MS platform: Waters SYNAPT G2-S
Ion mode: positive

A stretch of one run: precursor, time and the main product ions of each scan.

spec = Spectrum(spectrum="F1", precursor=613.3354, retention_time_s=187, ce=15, mz=[613.3361], intensity=[100])

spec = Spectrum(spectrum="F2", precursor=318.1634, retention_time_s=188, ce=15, mz=[147.8713, 318.1603, 216.1248, 190.8775, 216.8378, 184.8938, 215.0860, 84.9593, 123.1143, 175.0914, 215.9795, 99.0418, 137.9641, 128.8831, 263.1737, 196.1662, 229.1154, 241.1408, 309.9409, 215.9474, 202.1051, 246.1506, 218.8250, 55.9344, 235.8333, 81.0691, 239.8598, 245.8896], intensity=[100, 89, 80, 74, 68, 61, 54, 45, 41, 38, 38, 36, 34, 33, 33, 30, 30, 30, 30, 28, 26, 26, 23, 22, 22, 22, 21, 21])

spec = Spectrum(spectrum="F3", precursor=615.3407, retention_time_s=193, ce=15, mz=[614.3390, 615.3413], intensity=[100, 41])

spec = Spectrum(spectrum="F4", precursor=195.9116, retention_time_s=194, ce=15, mz=[120.9564, 138.9620, 113.9633, 57.9344, 72.9373, 117.9595, 96.9620, 135.9432, 83.0411, 122.9697, 117.9334, 72.9852, 156.9743, 74.9380], intensity=[100, 79, 65, 37, 34, 34, 31, 29, 27, 26, 24, 21, 20, 16])

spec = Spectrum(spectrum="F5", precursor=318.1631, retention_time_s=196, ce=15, mz=[245.2172, 227.2502, 104.0486, 276.8583, 278.9035, 224.2487, 226.8318, 202.1082, 249.8385, 209.8817, 245.8367, 233.8382, 131.8802, 300.2575, 234.8934, 171.8701, 132.9062, 173.8842, 280.7089, 188.8595, 192.8723, 264.0153], intensity=[100, 95, 88, 83, 81, 74, 71, 57, 57, 55, 55, 50, 48, 48, 45, 40, 38, 38, 38, 36, 36, 36])

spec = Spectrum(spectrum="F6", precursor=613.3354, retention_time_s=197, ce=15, mz=[613.3320, 493.2304, 174.1855, 543.9064, 273.9512, 434.7439, 448.9985, 266.9950, 458.5536, 605.3809, 524.2151, 491.5280, 475.2402, 385.2506, 549.7326, 202.1037, 308.8053, 269.7450, 452.4205, 443.6888, 515.8415, 498.2385, 477.2690, 346.1116, 506.7410, 338.2564, 439.9439, 267.0078], intensity=[100, 4, 3, 3, 3, 3, 3, 3, 2, 2, 2, 2, 2, 2, 2, 2, 2, 2, 2, 2, 2, 1, 1, 1, 1, 1, 1, 1])

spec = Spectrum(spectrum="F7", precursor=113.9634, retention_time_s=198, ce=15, mz=[61.0673], intensity=[100])

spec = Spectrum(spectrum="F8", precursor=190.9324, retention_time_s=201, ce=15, mz=[135.0452, 132.9047, 122.9704, 182.0340, 134.9437, 179.8440, 109.9706, 150.9179], intensity=[100, 92, 69, 58, 54, 34, 25, 24])

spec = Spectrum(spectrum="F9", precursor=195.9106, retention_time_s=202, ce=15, mz=[138.9650, 138.9609, 74.9380, 116.1051, 150.9049, 66.9751, 156.9739, 134.9042, 68.0515, 97.9554, 116.9269, 115.9634], intensity=[100, 81, 73, 57, 53, 52, 39, 37, 35, 35, 31, 28])

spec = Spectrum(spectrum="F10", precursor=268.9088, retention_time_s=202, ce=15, mz=[198.9323, 149.9075, 92.9665, 133.0752, 109.9816, 193.0347, 190.0577, 253.8689, 128.0634, 166.9332, 130.9323, 130.9082, 245.9641, 205.0249, 197.0734, 206.9294, 156.8895, 128.8911, 96.9789, 213.8487, 232.9536, 140.9165, 128.8962, 151.9439, 167.8766, 168.9271, 187.0139, 195.8675], intensity=[100, 89, 85, 79, 74, 66, 64, 62, 52, 52, 51, 49, 49, 46, 42, 41, 36, 34, 31, 31, 31, 28, 27, 25, 25, 25, 25, 25])

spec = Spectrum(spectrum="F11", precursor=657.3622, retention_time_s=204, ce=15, mz=[657.3618], intensity=[100])

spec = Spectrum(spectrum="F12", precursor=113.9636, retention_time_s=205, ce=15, mz=[57.4345, 64.8918], intensity=[100, 79])

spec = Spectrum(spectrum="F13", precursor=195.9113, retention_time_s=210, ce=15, mz=[141.0706, 138.9646, 106.9560, 157.8902, 113.9655, 155.0307, 117.9582, 182.0696, 59.9295, 74.0947, 53.0618, 116.9774, 156.9616, 124.9045, 72.9357, 89.9393], intensity=[100, 52, 51, 46, 44, 38, 36, 35, 30, 26, 24, 24, 24, 23, 22, 22])

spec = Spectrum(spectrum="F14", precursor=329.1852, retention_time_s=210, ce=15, mz=[211.8662, 133.0835, 209.8729, 267.8436, 227.8879, 177.0529, 232.8250, 210.8748, 299.8268, 89.0597, 232.8303, 229.8876, 227.8811, 246.8982, 178.9694, 249.8296, 233.8376, 161.8475, 200.8343, 270.9417, 219.9917, 252.0436, 288.8654, 199.8346, 297.9710, 248.0076, 117.0915, 211.0481], intensity=[100, 69, 65, 48, 45, 44, 41, 40, 36, 35, 34, 32, 31, 27, 27, 25, 25, 24, 24, 23, 22, 22, 22, 20, 19, 18, 18, 18])

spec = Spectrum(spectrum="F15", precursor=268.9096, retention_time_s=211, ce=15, mz=[187.0182, 114.9406, 205.1697, 230.8477, 145.0196, 137.8772, 149.9061, 246.9246, 232.7341, 134.9019, 96.9236, 132.0108, 118.9181, 216.9444, 185.8356, 180.9181, 216.8799, 226.9265, 252.8328, 120.9525, 145.0412, 159.0223, 166.9338, 210.1035, 230.9524, 246.8989, 140.9158, 198.9310], intensity=[100, 35, 35, 28, 25, 22, 20, 19, 19, 18, 17, 14, 13, 13, 11, 10, 10, 10, 10, 10, 10, 9, 9, 9, 9, 9, 8, 8])

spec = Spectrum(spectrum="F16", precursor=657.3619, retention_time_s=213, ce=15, mz=[657.3622, 515.7314, 591.5804, 404.6626, 301.8284, 506.8888, 338.7162, 375.9703, 604.7751, 355.3714, 347.1787, 614.3370, 546.4834, 236.1275, 490.6664, 655.4535, 373.9106, 537.1566, 618.7820, 305.2362], intensity=[100, 1, 1, 1, 1, 1, 1, 1, 1, 1, 1, 1, 1, 1, 1, 1, 1, 1, 1, 1])

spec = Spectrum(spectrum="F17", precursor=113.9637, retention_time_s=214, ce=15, mz=[74.0977], intensity=[100])

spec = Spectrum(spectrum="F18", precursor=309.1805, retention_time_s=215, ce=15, mz=[209.8737, 250.9003, 227.8811, 210.8750, 120.0576, 210.8844, 211.8708, 192.8705, 140.9901, 267.1812, 268.9121, 123.1177, 146.0745], intensity=[100, 27, 21, 19, 12, 10, 9, 9, 5, 5, 5, 4, 4])

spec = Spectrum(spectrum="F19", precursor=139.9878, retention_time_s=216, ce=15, mz=[127.0560, 98.9597, 82.0404, 60.9858], intensity=[100, 75, 67, 65])

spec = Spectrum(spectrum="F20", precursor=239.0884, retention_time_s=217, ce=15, mz=[151.9219, 197.9060, 167.9168, 177.9935, 179.9144, 169.0755, 122.9465, 139.8887, 156.8976, 181.0310, 98.9618, 150.9164, 218.0560, 136.8787, 152.9095, 156.8920, 181.0978, 132.9315, 153.9170, 133.9100, 127.1533, 130.9032], intensity=[100, 89, 78, 72, 72, 65, 56, 54, 48, 48, 44, 44, 44, 43, 43, 41, 39, 33, 33, 28, 26, 26])

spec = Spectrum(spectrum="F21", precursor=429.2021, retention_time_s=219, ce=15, mz=[329.8037, 297.8488, 341.2970, 191.0659, 147.0072, 185.0739, 227.8667, 367.3171, 159.0650, 429.2017, 191.0613, 283.8391, 375.7858, 90.9765, 103.0748, 306.8153, 264.8065, 341.1457, 362.1891, 385.8379, 219.1951, 309.7993, 328.8718, 304.8560, 355.0085, 393.7886, 205.8361, 310.8289], intensity=[100, 94, 87, 85, 67, 67, 62, 60, 59, 59, 57, 51, 51, 46, 44, 44, 43, 32, 32, 32, 30, 30, 30, 27, 27, 27, 25, 25])

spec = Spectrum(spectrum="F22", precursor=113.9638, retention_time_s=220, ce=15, mz=[80.8761, 65.8831, 84.9478, 84.9848, 104.9449, 88.9502, 65.0182, 67.0896, 80.9033, 70.0045, 84.9752], intensity=[100, 93, 90, 77, 71, 64, 55, 55, 55, 48, 45])

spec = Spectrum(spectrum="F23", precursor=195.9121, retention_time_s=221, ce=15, mz=[159.0513, 120.9509, 122.9485, 112.9813, 100.9536, 119.0851, 138.9628, 115.9778, 138.9516, 173.0781, 114.9415, 71.9396, 95.9520, 156.9612, 96.9631, 116.9292], intensity=[100, 78, 55, 43, 35, 32, 32, 27, 27, 27, 21, 19, 16, 16, 14, 14])

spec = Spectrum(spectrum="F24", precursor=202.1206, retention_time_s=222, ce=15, mz=[164.0393, 97.9365, 163.0347, 104.0490, 145.9120, 165.0382, 163.0287, 165.0464, 188.1095, 151.9156, 89.9637, 121.0895, 156.0419, 97.9411, 171.8569, 136.0182, 128.9091, 132.0677, 106.0648, 85.9389, 162.9781, 120.9514], intensity=[100, 19, 18, 17, 16, 15, 14, 14, 14, 13, 12, 12, 12, 11, 10, 9, 9, 8, 7, 7, 7, 5])

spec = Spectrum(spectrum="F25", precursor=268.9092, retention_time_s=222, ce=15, mz=[167.9153, 132.9012, 166.9426, 157.8909, 95.9346, 156.8868, 125.8990, 105.0703, 217.1016, 168.8598, 128.8707, 200.1388, 226.9287, 164.9252, 189.1279, 130.9062, 210.7746, 246.9058], intensity=[100, 65, 65, 60, 54, 54, 52, 45, 43, 40, 38, 37, 35, 34, 32, 31, 23, 22])

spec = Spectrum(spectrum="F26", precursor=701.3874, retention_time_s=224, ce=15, mz=[701.3882, 272.8131, 605.7670, 307.9380, 498.5853], intensity=[100, 1, 1, 1, 1])

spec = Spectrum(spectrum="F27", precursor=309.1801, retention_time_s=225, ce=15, mz=[209.8738, 210.8782, 250.8984, 227.8817, 211.8749, 192.8732, 251.8967, 268.9129, 268.9063], intensity=[100, 21, 19, 13, 10, 8, 8, 5, 4])

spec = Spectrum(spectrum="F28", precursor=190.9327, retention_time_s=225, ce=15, mz=[107.0471, 103.0102, 152.9137, 108.9634, 77.0394, 81.9535, 177.1024, 100.9316, 110.9740, 150.9138], intensity=[100, 98, 85, 53, 52, 43, 32, 31, 30, 28])

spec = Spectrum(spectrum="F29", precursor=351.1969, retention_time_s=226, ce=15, mz=[214.8376, 222.9041, 132.9125, 133.0751, 254.8370, 81.9304, 168.0632, 228.8497, 311.0787, 189.8720, 296.8654, 217.8787, 217.0861, 254.9774, 331.7334, 204.8306, 167.8767, 139.0067, 254.8313, 254.0396, 205.0436, 292.7910, 89.0608, 100.9666, 198.8796, 202.8530, 263.8302], intensity=[100, 84, 69, 69, 58, 52, 47, 45, 44, 40, 36, 31, 28, 28, 27, 26, 24, 20, 20, 19, 19, 18, 17, 17, 17, 17, 17])

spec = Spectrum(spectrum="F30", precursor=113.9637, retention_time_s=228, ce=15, mz=[106.9019, 108.8928, 92.1052, 62.9555, 68.9933, 76.9705, 106.9665], intensity=[100, 66, 61, 52, 47, 43, 43])

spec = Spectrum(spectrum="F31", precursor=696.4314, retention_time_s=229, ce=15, mz=[696.4306, 679.4061, 133.0884, 679.3941, 177.1103, 87.0456, 89.0575, 680.4017, 603.7638, 680.4158, 221.1395, 682.9708, 407.8186, 681.4280, 89.0941, 270.9527, 305.2758, 155.8590, 560.0570, 627.2670, 129.0426, 408.7194, 551.2955, 353.2195, 118.0926, 170.1792, 219.1246, 685.0008], intensity=[100, 54, 53, 32, 26, 23, 23, 20, 19, 17, 16, 12, 12, 12, 12, 11, 11, 11, 11, 10, 10, 9, 8, 8, 8, 8, 8, 8])

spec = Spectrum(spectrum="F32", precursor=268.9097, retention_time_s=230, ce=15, mz=[148.9234, 205.8812, 130.9121, 156.8868, 209.8820, 204.9488, 224.9912, 119.0608, 226.8754, 120.9538, 159.9942, 158.9090, 93.9740, 74.9362, 185.9433, 229.8393, 100.9553, 146.9893, 137.8675, 210.8793, 166.9342, 228.9655], intensity=[100, 84, 76, 72, 71, 52, 52, 48, 44, 41, 39, 37, 29, 28, 28, 28, 27, 27, 23, 23, 20, 19])

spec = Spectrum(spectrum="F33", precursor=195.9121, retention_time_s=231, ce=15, mz=[133.9135, 115.9635, 113.9640, 138.9483, 121.9551, 72.9366, 108.0529, 154.9068, 74.9357, 86.9748, 106.9515, 114.9677, 138.9638, 78.9832], intensity=[100, 96, 85, 64, 58, 48, 43, 31, 28, 26, 23, 22, 21, 19])

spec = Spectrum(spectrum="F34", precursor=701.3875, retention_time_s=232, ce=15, mz=[701.3870, 701.4409], intensity=[100, 1])

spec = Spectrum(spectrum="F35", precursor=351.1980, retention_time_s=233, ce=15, mz=[222.8476, 254.8623, 128.8940, 99.0434, 52.9195, 242.9147, 293.8333, 128.0582, 113.9751, 221.9626, 98.9412, 336.1945, 261.1265, 159.8848, 205.8425, 122.0057, 189.8472, 201.8484, 339.7907, 206.8365, 228.9106, 247.8201, 277.8090, 89.0588, 240.8832, 262.8092], intensity=[100, 82, 69, 65, 61, 59, 59, 59, 57, 57, 55, 49, 47, 45, 45, 41, 39, 39, 37, 35, 35, 33, 33, 31, 31, 31])

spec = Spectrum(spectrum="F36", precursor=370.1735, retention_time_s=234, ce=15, mz=[202.1084, 271.8498, 170.9253, 256.8550, 289.8124, 236.8476, 230.1237, 170.0777, 230.8245, 145.0176, 271.7879, 234.8325, 287.8442, 237.1696, 241.8374, 296.7174, 140.9162, 287.1671, 215.0652, 267.2489, 191.8477, 216.8284, 245.7899, 95.0880, 305.0883, 357.0828, 83.9906, 245.1523], intensity=[100, 92, 74, 71, 67, 66, 57, 56, 54, 52, 52, 51, 49, 44, 43, 41, 39, 38, 36, 36, 34, 33, 33, 31, 31, 30, 28, 28])

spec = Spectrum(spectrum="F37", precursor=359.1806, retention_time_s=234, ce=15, mz=[206.9763, 215.8254, 173.0781, 146.0494, 203.0506, 341.7111, 271.8527, 276.8337, 140.9573, 125.0805, 188.8578, 259.8267, 276.8616, 280.8274, 193.8466, 193.8393, 136.8783, 189.0399, 317.0711, 92.9761, 175.8277, 213.8696, 167.8731, 190.8742, 299.8284, 171.8580, 243.9265, 284.8067], intensity=[100, 77, 71, 53, 53, 52, 50, 48, 40, 35, 34, 34, 34, 34, 32, 31, 31, 31, 31, 29, 29, 29, 27, 27, 27, 24, 24, 24])

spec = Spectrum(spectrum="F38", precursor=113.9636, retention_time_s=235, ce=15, mz=[107.9234, 73.9721, 73.9612, 81.9177, 97.8723, 104.9671, 68.9121, 112.0531, 109.0357], intensity=[100, 74, 65, 63, 58, 56, 47, 44, 35])

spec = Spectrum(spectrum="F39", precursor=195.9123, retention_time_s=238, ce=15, mz=[72.9362, 113.9644, 120.9539, 165.0736, 108.0594, 127.9048, 97.9350, 156.9715, 115.9628, 150.9152, 131.0462, 133.9072], intensity=[100, 44, 33, 24, 22, 21, 20, 19, 15, 15, 14, 13])

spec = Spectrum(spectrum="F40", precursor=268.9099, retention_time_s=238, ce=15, mz=[184.9390, 200.9360, 188.9313, 229.0881, 93.9762, 149.9050, 119.9401, 187.1293, 144.0560, 166.9331, 180.9212, 210.8571, 186.9019, 209.8694, 154.0117, 210.8789, 244.8683, 192.8764, 147.0124, 107.8985, 217.1578, 132.9025], intensity=[100, 76, 69, 67, 59, 57, 55, 53, 51, 51, 51, 47, 45, 43, 41, 39, 39, 37, 33, 31, 29, 27])

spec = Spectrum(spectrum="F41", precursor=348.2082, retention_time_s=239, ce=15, mz=[168.9272, 170.0735, 301.1854, 204.8376, 313.7622, 222.9926, 263.0318, 262.8475, 202.1031, 208.8352, 271.3159, 162.0780, 219.8175, 326.2771, 211.8337, 291.8748, 309.7992, 179.0124, 264.9068, 123.1162, 250.8373, 257.8424, 185.1732, 229.8758], intensity=[100, 98, 97, 83, 82, 58, 52, 50, 48, 40, 40, 37, 35, 35, 33, 32, 32, 30, 28, 25, 25, 25, 23, 23])

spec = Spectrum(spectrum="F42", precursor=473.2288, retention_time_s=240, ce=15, mz=[473.2280, 163.0325, 191.0648, 165.0474, 192.0671, 132.0712, 137.0603, 56.0765, 89.9051, 431.1039, 112.9864, 415.7026, 157.9423, 337.6548, 234.1568, 235.7986, 350.7678, 97.0718, 313.7733, 267.0143, 53.9671, 281.3171, 136.0244, 101.0510, 165.0287, 202.1085, 454.7607, 301.8142], intensity=[100, 85, 49, 12, 10, 7, 7, 6, 6, 6, 5, 5, 5, 5, 5, 5, 5, 5, 5, 4, 4, 4, 4, 4, 4, 4, 4, 4])

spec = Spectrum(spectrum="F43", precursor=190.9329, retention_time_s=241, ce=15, mz=[107.0486, 108.9235, 110.0633, 134.8918, 166.9190, 108.0506, 135.0451, 65.9772, 130.8956, 135.8960, 136.0476, 150.9137], intensity=[100, 51, 36, 29, 27, 24, 24, 23, 21, 19, 15, 13])

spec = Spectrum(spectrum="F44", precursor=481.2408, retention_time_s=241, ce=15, mz=[481.2381, 481.2467, 345.1903, 345.1807, 302.1580, 226.9175, 129.1063, 342.8458, 395.7537, 323.8165, 317.1354, 469.2902, 448.7668, 238.8691, 380.7151, 308.7896, 202.9865, 382.7581, 374.1783, 368.9921, 295.8099, 319.7869, 273.8398, 331.8159, 296.7717, 375.1757, 425.3393, 430.2665], intensity=[100, 64, 25, 8, 7, 5, 5, 5, 5, 4, 4, 4, 3, 3, 3, 3, 3, 3, 3, 3, 2, 2, 2, 2, 2, 2, 2, 2])

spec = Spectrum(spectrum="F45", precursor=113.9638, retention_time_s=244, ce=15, mz=[102.9765, 89.9982, 57.9500, 91.9328, 90.9464, 50.8950, 61.0186, 73.0666, 89.9673, 91.9705, 104.9080, 73.0819], intensity=[100, 92, 82, 76, 67, 61, 43, 37, 35, 32, 31, 29])

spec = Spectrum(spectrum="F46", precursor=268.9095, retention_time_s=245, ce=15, mz=[158.8919, 140.8733, 166.9315, 167.9145, 181.9224, 257.1835, 192.8712, 198.9279, 139.8659, 232.8403, 178.7874, 215.0833, 253.2114, 199.8505, 211.0834, 159.9796, 170.8670, 182.9151, 167.1224, 168.9085, 192.8650, 221.8794], intensity=[100, 88, 77, 69, 61, 55, 46, 45, 41, 35, 35, 31, 31, 26, 26, 24, 24, 23, 23, 22, 22, 19])

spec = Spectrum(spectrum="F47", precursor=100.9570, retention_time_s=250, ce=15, mz=[94.9708], intensity=[100])

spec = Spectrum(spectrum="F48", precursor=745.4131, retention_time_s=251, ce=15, mz=[745.4135, 745.3473], intensity=[100, 1])

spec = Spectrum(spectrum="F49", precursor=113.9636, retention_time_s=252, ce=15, mz=[91.9523, 62.9831, 96.9232, 77.9255, 76.9416, 52.9681, 106.0696, 65.0112, 103.9550], intensity=[100, 49, 48, 37, 37, 35, 30, 29, 29])

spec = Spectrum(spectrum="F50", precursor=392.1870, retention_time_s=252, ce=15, mz=[162.0452, 366.3584, 301.6917, 301.0713, 206.0367, 233.0629, 328.8220, 319.7547, 298.2853, 328.9604, 73.9097, 154.0119, 285.1756, 189.0466, 353.1538, 112.9021, 307.1331, 309.8316, 380.8963, 194.8766, 263.7934, 330.8105, 216.1216, 370.0971, 165.0465, 237.1941, 153.0217, 264.7963], intensity=[100, 73, 49, 48, 43, 40, 38, 38, 36, 36, 32, 31, 31, 30, 30, 28, 26, 26, 26, 26, 25, 24, 23, 22, 21, 21, 20, 20])

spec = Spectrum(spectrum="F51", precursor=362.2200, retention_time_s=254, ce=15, mz=[294.8598, 285.1875, 156.8897, 219.8616, 133.0878, 220.8731, 303.7870, 257.9148, 197.8407, 255.7439, 265.8307, 84.9596, 242.1507, 89.0595, 241.8291, 256.8690, 172.8642, 192.8681, 193.1929, 231.0919, 281.8261, 214.9000, 246.8301], intensity=[100, 95, 93, 73, 68, 52, 48, 47, 45, 43, 43, 40, 38, 37, 28, 28, 27, 27, 27, 27, 27, 23, 23])
